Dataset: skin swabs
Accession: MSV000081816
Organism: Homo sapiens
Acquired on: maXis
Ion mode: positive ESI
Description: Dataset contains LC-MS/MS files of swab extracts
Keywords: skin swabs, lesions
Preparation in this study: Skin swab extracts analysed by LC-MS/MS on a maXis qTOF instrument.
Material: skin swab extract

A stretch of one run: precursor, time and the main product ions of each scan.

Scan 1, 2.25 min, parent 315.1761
315.178 999
308.826 130
269.264 81
263.147 154
237.133 114
234.155 119
223.099 90
220.109 93
187.117 306
167.009 103
159.097 90
158.096 92
144.078 95
107.068 84

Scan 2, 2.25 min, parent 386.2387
386.235 999
384.124 147
344.054 117
341.189 163
325.185 101
324.189 88
295.178 159
286.147 117
190.104 100
185.164 165
175.114 121
174.111 129
140.069 116
117.032 110

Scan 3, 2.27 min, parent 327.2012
327.200 999
292.134 41
290.133 48
283.184 35
283.134 33
221.136 71
217.129 67
177.111 363
174.111 56
133.085 297
120.080 54
116.068 52
89.059 220

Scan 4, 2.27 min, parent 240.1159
218.082 24
200.109 29
187.120 198
170.096 37
169.115 32
166.058 32
165.053 999
159.095 50
158.090 200
137.058 46
130.060 35
129.062 58
116.071 49
97.099 24

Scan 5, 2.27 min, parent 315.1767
315.174 999
281.057 109
270.155 91
258.226 80
247.151 93
224.168 70
187.120 219
183.117 71
171.048 68
169.104 65
159.090 94
158.092 150
125.107 71
116.068 75

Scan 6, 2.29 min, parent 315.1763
315.176 999
300.151 70
270.152 19
269.121 81
210.113 69
200.114 126
187.116 86
177.085 104
170.090 320
167.114 102
158.092 79
113.066 69
86.099 104

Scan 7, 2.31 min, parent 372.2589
372.259 999
354.212 63
328.247 42
328.202 111
327.284 44
327.200 975
292.171 45
266.143 41
221.142 41
177.111 36
140.055 28
134.092 33
133.084 104
89.057 60

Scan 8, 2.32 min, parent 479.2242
329.217 450
315.186 710
246.132 401
237.145 456
201.127 482
193.122 479
177.094 389
169.090 790
163.105 504
143.078 485
119.085 411
99.043 405
97.062 999
83.046 466

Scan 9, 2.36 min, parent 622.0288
622.030 999
478.012 91
449.295 93
323.189 82
225.146 81
221.118 99
194.127 89
167.095 81
157.098 103
141.096 109
127.073 93
123.076 82
107.047 81
95.049 106

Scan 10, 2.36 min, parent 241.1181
241.117 747
206.076 228
205.128 215
199.097 60
191.097 200
170.998 200
129.065 999
114.073 140
113.057 890

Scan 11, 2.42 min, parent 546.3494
546.349 999
530.276 150
416.250 87
392.175 105
344.141 87
343.200 101
267.164 94
264.182 92
255.136 90
247.132 87
215.106 91
193.121 121
173.132 118
114.094 83

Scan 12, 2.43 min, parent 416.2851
416.286 999
399.262 22
398.239 105
380.224 31
373.232 52
372.231 30
371.226 534
370.246 23
327.204 37
302.172 22
204.120 24
179.085 18
177.114 21
133.084 77

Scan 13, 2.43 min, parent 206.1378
206.135 999
189.129 82
188.125 39
102.051 29

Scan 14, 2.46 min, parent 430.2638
430.264 910
413.258 282
412.247 999
385.227 265
385.201 504
382.207 193
379.094 282
350.211 377
247.107 226
228.120 479
218.136 636
182.061 209
174.109 433
141.057 216

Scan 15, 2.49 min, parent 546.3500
546.344 999
516.320 84
506.222 82
498.161 104
476.244 82
365.656 86
361.663 86
358.697 94
264.173 102
246.148 89
231.140 110
226.121 92
182.089 99
131.977 109

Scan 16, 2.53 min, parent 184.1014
176.122 82
175.118 999
158.092 37
152.041 44
151.038 508
135.043 62
130.097 41
116.070 88

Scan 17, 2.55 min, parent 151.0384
151.038 999
91.052 269

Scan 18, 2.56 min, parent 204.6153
193.091 999
188.128 638
186.108 389
180.015 354
175.124 222
162.021 569
151.036 500
135.042 430
132.062 430
124.073 472
116.068 375
113.072 375
85.061 458

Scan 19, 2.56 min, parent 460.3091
460.310 999
456.875 12
442.263 63
417.255 19
416.261 70
415.254 273
392.226 11
342.062 11
222.140 11
221.142 26
177.114 48
133.085 35
103.075 12
89.057 22

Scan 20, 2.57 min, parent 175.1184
175.115 999
116.977 107
115.083 104
106.994 95

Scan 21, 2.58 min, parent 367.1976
367.194 500
365.160 92
365.137 139
279.159 81
239.141 77
223.092 72
222.126 119
191.086 147
176.124 109
175.144 89
175.118 999
173.124 88
133.088 80
131.071 124

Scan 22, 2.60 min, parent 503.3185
487.289 236
486.288 999
468.281 65
458.289 82
456.276 72
424.253 98
380.230 91
336.198 130
292.174 145
248.147 160
220.151 52
218.145 57
204.121 202
160.093 53

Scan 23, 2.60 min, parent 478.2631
478.263 999
475.295 42
452.517 37
403.185 31
392.136 40
367.199 39
328.163 32
297.126 35
262.095 33
238.124 35
226.125 43
217.104 63
181.090 34
155.081 33

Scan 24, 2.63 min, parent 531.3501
516.300 142
487.291 257
486.288 999
459.300 36
458.282 39
380.225 73
337.201 42
336.201 85
292.175 194
278.154 40
264.182 34
248.150 68
204.122 80
160.095 45

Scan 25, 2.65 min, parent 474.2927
460.492 537
459.276 894
456.271 512
455.263 497
430.190 442
429.227 678
283.103 447
271.115 999
269.118 527
238.116 502
193.101 517
172.118 422
118.085 492
110.071 427

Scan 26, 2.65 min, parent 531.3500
516.296 458
512.261 139
487.288 185
486.290 999
486.246 137
468.194 134
414.261 138
410.237 148
336.209 227
322.188 227
248.148 165
226.121 137
204.122 276
177.108 130

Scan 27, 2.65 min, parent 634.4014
634.406 999
584.717 213
495.182 157
490.155 206
447.764 176
397.259 162
328.085 190
309.212 183
291.169 164
203.110 351
186.094 178
157.099 155
143.083 173
136.061 157

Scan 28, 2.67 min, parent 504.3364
504.337 999
486.290 20
461.286 20
460.283 57
459.280 205
371.228 16
309.185 18
248.155 17
188.071 16
186.121 18
133.081 68
132.076 17
89.058 33
85.065 15

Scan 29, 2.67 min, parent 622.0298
622.030 999
620.352 59
618.722 64
611.305 106
525.282 55
475.982 105
475.283 61
331.953 55
327.181 57
285.945 64
263.169 59
228.967 56
188.955 65
84.053 70

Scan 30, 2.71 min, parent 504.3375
504.338 999
488.239 10
487.299 16
486.288 91
460.280 45
459.277 207
449.122 10
308.193 13
252.088 12
219.118 11
204.127 12
177.109 25
133.085 83
89.057 34

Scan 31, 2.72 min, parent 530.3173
530.317 999
514.285 56
502.312 50
486.286 159
424.251 68
381.236 57
380.219 124
337.206 79
336.202 226
293.178 90
292.173 438
249.151 94
248.148 196
204.117 142

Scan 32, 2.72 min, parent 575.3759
575.375 59
561.336 60
560.328 198
531.324 263
530.315 999
512.300 39
502.317 49
380.229 71
337.203 53
336.202 226
292.173 169
278.159 56
248.150 175
204.122 70

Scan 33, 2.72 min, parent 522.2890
522.289 999
520.267 253
519.310 336
417.097 151
391.207 153
388.204 170
304.005 172
232.111 151
201.123 156
132.106 175
122.070 187
118.049 197
103.037 175
96.015 148

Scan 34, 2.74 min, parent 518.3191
518.314 999
501.312 64
500.303 48
473.268 96
472.488 46
379.171 53
308.194 45
221.135 52
177.108 84
120.081 50
103.038 51
102.052 45
86.060 57
85.039 57

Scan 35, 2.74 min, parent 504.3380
486.291 999
468.072 815
339.207 530
333.071 666
310.687 774
279.140 706
250.068 686
240.083 591
225.104 782
175.113 537
136.069 625
133.075 700
119.068 653
103.036 883

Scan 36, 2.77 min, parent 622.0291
622.029 999
592.554 106
575.351 242
574.339 700
469.293 108
424.251 134
393.986 112
380.230 170
336.197 104
274.930 114
267.945 107
248.143 239
220.152 140
204.123 181

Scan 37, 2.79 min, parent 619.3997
619.407 72
604.352 111
576.346 134
575.344 311
574.342 999
546.341 66
540.011 64
424.257 120
380.230 239
336.202 204
293.175 75
292.172 175
264.176 69
248.149 191

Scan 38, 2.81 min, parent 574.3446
574.343 999
557.333 102
546.354 158
531.310 89
530.310 141
475.561 90
380.229 238
336.199 564
292.171 303
264.172 126
248.144 280
204.123 204
160.095 95
103.043 95

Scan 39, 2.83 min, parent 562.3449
562.344 999
552.280 148
548.350 116
547.328 216
526.200 115
518.288 123
517.303 135
501.714 127
443.245 122
307.198 132
263.112 111
209.135 117
193.115 114
133.085 200

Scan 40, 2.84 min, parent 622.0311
622.028 999
620.379 49
619.129 49
511.259 39
456.007 41
354.957 39
349.957 52
338.223 61
336.201 84
311.984 41
270.133 39
223.138 44
216.101 43
130.045 39

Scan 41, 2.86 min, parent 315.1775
315.180 647
299.152 522
281.113 886
279.099 954
267.073 466
188.106 545
175.111 999
160.066 772
156.180 750
149.058 965
99.048 182

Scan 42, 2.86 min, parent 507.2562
507.251 999
505.257 249
492.128 164
491.236 178
488.170 178
337.201 166
316.173 186
315.175 579
303.195 173
259.107 166
214.068 164
207.104 242
187.119 346
158.086 338

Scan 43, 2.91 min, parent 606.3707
606.370 999
562.325 76
415.229 88
369.168 76
283.170 94
260.114 92
257.026 113
249.167 83
187.072 76
175.095 80
157.050 81
121.086 98
120.084 94
116.070 81

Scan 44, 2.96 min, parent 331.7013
313.152 851
292.180 522
267.206 607
264.177 363
248.158 522
238.140 386
202.145 522
171.093 443
144.076 482
133.085 607
129.067 670
120.078 999
89.056 409
88.037 392

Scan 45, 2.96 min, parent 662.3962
662.403 999
640.853 549
522.297 435
484.211 389
436.101 432
380.237 464
339.185 375
336.199 835
292.181 660
284.108 371
270.106 382
248.154 357
147.074 392
102.054 571

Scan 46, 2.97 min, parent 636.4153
636.418 999
623.319 69
622.949 80
591.362 84
573.234 65
568.347 65
371.156 79
354.132 69
231.104 120
228.101 87
219.123 71
177.116 120
161.120 82
133.082 124

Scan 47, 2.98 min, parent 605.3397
605.336 999
591.365 429
588.797 255
485.314 319
430.100 215
379.216 268
320.162 257
237.129 230
235.115 272
193.119 215
177.110 534
133.083 680
103.040 497
89.058 289

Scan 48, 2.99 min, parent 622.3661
622.362 999
619.488 42
607.337 50
606.341 98
605.334 284
540.014 41
373.961 68
331.951 51
269.960 42
255.169 42
236.115 41
147.065 51
133.083 47
103.038 154

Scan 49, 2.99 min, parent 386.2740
370.249 291
369.240 999
357.676 215
353.033 161
339.154 178
311.669 158
258.749 185
249.166 191
230.130 159
191.128 289
163.075 172
161.122 202
133.086 202
86.096 156

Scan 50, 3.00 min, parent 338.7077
337.168 999
329.687 364
329.184 238
262.162 391
232.124 313
221.131 242
219.989 252
177.110 290
175.093 236
166.088 246
156.100 229
144.075 242
133.085 942
89.060 736

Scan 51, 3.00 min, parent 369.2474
354.211 436
353.711 999
350.220 444
339.211 436
337.172 921
311.213 444
309.058 571
301.183 407
292.173 596
248.147 925
215.067 419
133.082 567
90.064 830
89.057 979

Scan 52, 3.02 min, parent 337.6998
329.659 397
254.142 449
243.143 327
233.065 526
232.130 303
210.121 386
189.108 296
188.103 338
178.115 613
177.111 741
166.089 338
144.069 362
133.085 999
89.056 783

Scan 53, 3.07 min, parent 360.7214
359.182 565
351.708 225
351.201 999
350.217 252
330.195 147
321.130 146
306.184 141
262.118 158
232.128 189
227.173 188
221.126 183
177.112 380
133.086 233
89.058 735

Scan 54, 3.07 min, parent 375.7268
375.725 813
350.207 717
336.190 749
327.199 577
274.162 602
248.150 756
224.983 692
204.122 692
186.110 672
178.125 538
168.101 717
151.094 756
142.091 711
133.086 999

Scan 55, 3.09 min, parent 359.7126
351.200 516
340.713 185
260.119 167
239.152 182
232.135 245
228.178 149
227.169 207
219.127 160
218.092 176
210.137 156
188.102 340
177.113 250
133.086 999
89.057 579

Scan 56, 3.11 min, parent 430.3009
430.302 510
428.285 322
424.245 278
414.291 280
413.279 999
411.269 227
350.213 236
301.113 206
228.122 600
205.090 343
192.127 216
147.101 373
131.067 239
129.088 234

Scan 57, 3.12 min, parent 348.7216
327.194 334
319.195 354
284.176 295
283.008 283
245.137 362
221.150 602
199.122 429
177.111 999
157.085 378
155.099 342
147.064 303
133.084 924
103.038 409
86.094 389

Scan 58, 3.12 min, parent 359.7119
358.209 206
343.143 557
340.259 369
322.234 262
303.179 251
301.117 225
243.140 195
237.075 251
194.048 608
193.119 243
193.049 999
177.110 332
133.084 663
103.035 358

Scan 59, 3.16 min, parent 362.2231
362.219 335
243.158 124
221.160 141
215.138 103
203.117 144
199.128 102
193.046 279
177.110 562
169.070 112
133.084 999
132.080 103
107.066 119
90.063 201
89.060 779

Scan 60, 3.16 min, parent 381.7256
373.211 706
362.718 304
362.212 542
359.182 293
339.225 369
276.159 266
210.115 411
199.124 490
195.085 338
188.101 573
134.086 440
133.083 469
90.062 364
89.058 999

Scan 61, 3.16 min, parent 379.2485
371.238 156
362.737 181
362.223 999
327.191 158
276.151 186
179.110 161
177.109 259
175.067 163
165.105 186
133.086 777
124.075 204
103.039 343
102.067 246
89.057 763

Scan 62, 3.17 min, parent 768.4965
768.506 999
766.940 247
764.991 249
764.612 193
750.428 270
736.158 176
560.307 161
429.669 268
397.062 232
332.147 182
249.124 176
247.104 165
141.088 199
88.040 264

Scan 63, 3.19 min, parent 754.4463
754.443 999
752.479 165
752.381 116
752.032 109
513.304 119
444.229 113
436.092 113
426.270 196
425.243 192
387.119 127
313.197 119
313.149 118
181.098 119
147.056 130

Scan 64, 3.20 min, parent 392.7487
391.187 94
384.732 146
384.239 244
309.187 100
232.128 130
221.137 262
199.181 223
199.124 86
188.096 88
177.110 453
134.089 104
133.085 999
103.033 81
89.058 446

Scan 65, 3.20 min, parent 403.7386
403.734 155
395.728 231
395.224 755
393.750 182
392.754 126
384.728 134
276.152 143
217.103 178
210.124 160
188.101 150
177.109 204
133.083 999
131.065 148
89.055 515

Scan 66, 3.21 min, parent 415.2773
413.200 288
406.776 226
370.112 206
355.209 242
263.141 350
237.142 206
229.126 229
228.120 645
193.081 252
177.109 498
175.089 279
133.084 999
117.084 220
89.059 583

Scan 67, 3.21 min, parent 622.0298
622.025 999
620.414 47
618.995 47
599.323 50
564.334 46
547.578 43
540.001 130
524.318 41
475.987 42
395.920 44
311.943 52
291.935 72
267.936 49
235.164 49

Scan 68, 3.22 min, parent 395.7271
387.689 134
336.012 174
320.662 142
315.201 139
309.203 139
287.214 155
247.159 165
225.084 181
177.110 620
165.054 166
159.046 176
151.074 241
133.084 999
89.059 706

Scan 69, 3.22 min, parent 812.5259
812.522 999
810.984 214
758.891 255
691.325 194
505.231 187
463.303 206
450.964 190
371.152 175
325.106 171
281.181 177
219.077 208
187.066 196
133.086 292
89.053 171

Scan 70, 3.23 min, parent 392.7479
374.092 180
373.129 178
243.154 182
221.134 294
199.124 375
177.109 209
175.096 189
165.112 182
155.096 257
147.064 270
133.081 786
103.072 230
103.036 332
89.058 999

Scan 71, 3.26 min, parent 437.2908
419.746 424
318.206 416
309.177 356
284.158 326
250.113 364
222.135 420
221.137 544
177.107 386
176.101 364
165.064 364
155.098 382
131.069 321
103.040 352
89.060 999

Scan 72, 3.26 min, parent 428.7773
418.252 172
417.726 295
383.265 157
369.747 189
340.229 240
226.110 150
183.144 154
177.133 148
177.111 309
165.092 125
133.110 141
133.084 999
103.076 147
89.058 363

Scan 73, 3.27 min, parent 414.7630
413.207 249
406.248 503
397.244 249
287.165 225
199.124 354
177.112 999
147.109 293
133.085 888
131.071 239
117.054 377
111.070 311
103.036 385
89.057 919
87.046 379

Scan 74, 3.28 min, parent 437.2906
435.237 999
435.187 293
429.254 338
428.773 303
428.263 300
358.137 268
267.086 297
221.133 467
207.116 409
187.105 319
109.064 287
103.039 280
89.058 635
87.046 274

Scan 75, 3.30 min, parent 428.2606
397.241 54
309.199 60
283.175 63
265.164 137
243.152 88
221.136 117
199.125 127
178.117 62
177.111 371
155.099 100
134.090 127
133.085 999
102.067 126
89.059 593

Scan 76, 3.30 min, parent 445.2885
445.292 184
439.751 109
439.251 334
437.276 209
436.775 155
428.761 91
428.258 188
210.115 75
177.110 425
175.093 74
133.083 999
117.094 79
102.068 142
89.058 182

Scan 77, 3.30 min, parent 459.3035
451.812 411
450.784 312
437.264 324
370.880 270
333.697 303
298.197 252
292.132 261
265.160 258
221.134 348
175.092 291
134.043 438
133.099 300
133.081 378
89.059 999

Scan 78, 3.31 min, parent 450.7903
449.272 999
448.264 63
448.236 62
439.755 110
416.219 63
309.187 65
254.139 74
219.118 63
177.111 131
159.104 67
133.084 558
118.084 63
90.061 106
89.061 129

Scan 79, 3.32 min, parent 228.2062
228.203 740
211.106 145
184.152 198
183.150 999
183.114 71
167.011 273

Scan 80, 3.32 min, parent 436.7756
435.230 136
428.263 210
339.717 129
331.168 146
265.161 253
263.156 130
221.138 544
178.114 264
177.110 230
133.085 999
131.072 133
103.075 187
103.036 144
89.058 450

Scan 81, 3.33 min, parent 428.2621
415.928 225
398.729 280
257.890 230
228.120 363
205.140 368
199.129 471
193.051 207
177.113 751
155.093 253
149.022 535
147.101 447
133.107 232
133.084 886
89.058 999

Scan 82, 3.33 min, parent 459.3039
457.238 856
450.772 104
400.868 113
328.123 144
327.206 129
312.104 100
243.153 156
232.141 149
221.138 163
177.112 782
175.099 142
144.083 108
133.084 999
89.059 471

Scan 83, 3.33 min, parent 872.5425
872.541 999
869.464 382
830.426 382
780.589 335
761.174 360
753.782 325
693.333 310
675.261 396
627.318 346
335.159 328
296.097 325
228.116 500
191.084 353
177.110 703

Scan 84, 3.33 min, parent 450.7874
449.272 999
432.189 156
431.193 132
265.161 86
238.083 85
237.074 105
221.140 141
199.125 214
193.048 552
178.113 88
177.111 433
133.085 414
103.036 102
89.059 536

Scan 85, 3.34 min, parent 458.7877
458.786 104
450.272 182
243.156 120
221.133 102
199.124 105
195.122 87
188.100 99
177.111 496
175.096 90
166.086 86
144.077 95
133.084 999
117.092 81
89.059 635

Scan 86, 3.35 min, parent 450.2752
431.194 84
266.160 89
265.160 115
243.151 89
237.072 121
221.137 211
199.121 91
193.049 274
177.110 477
155.096 96
134.087 205
133.085 999
102.066 100
89.057 548

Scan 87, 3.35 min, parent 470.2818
470.279 209
461.770 452
461.263 502
459.786 162
459.282 205
458.789 139
450.784 149
450.269 269
254.143 213
221.135 152
177.109 805
134.090 142
133.086 999
89.057 619

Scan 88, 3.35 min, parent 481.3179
479.570 612
473.303 483
472.807 701
458.805 640
391.195 556
338.004 505
267.189 455
251.122 550
228.123 584
177.110 959
175.090 606
133.082 999
120.080 505
89.056 746

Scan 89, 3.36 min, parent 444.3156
441.321 355
436.764 433
428.293 624
427.285 999
420.201 367
355.188 336
330.101 355
284.998 382
238.134 351
193.052 379
191.126 585
175.095 308
103.037 406
89.056 328

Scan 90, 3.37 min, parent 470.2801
468.149 125
461.264 293
397.242 162
309.190 117
232.130 146
221.136 118
205.160 110
199.124 128
188.102 242
177.110 413
133.085 999
131.071 159
89.058 413
87.041 140

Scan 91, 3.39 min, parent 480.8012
480.801 155
479.245 101
472.783 80
472.274 132
287.176 97
265.165 109
221.138 284
199.125 121
177.111 401
134.088 87
133.085 999
131.069 117
102.066 76
89.058 510
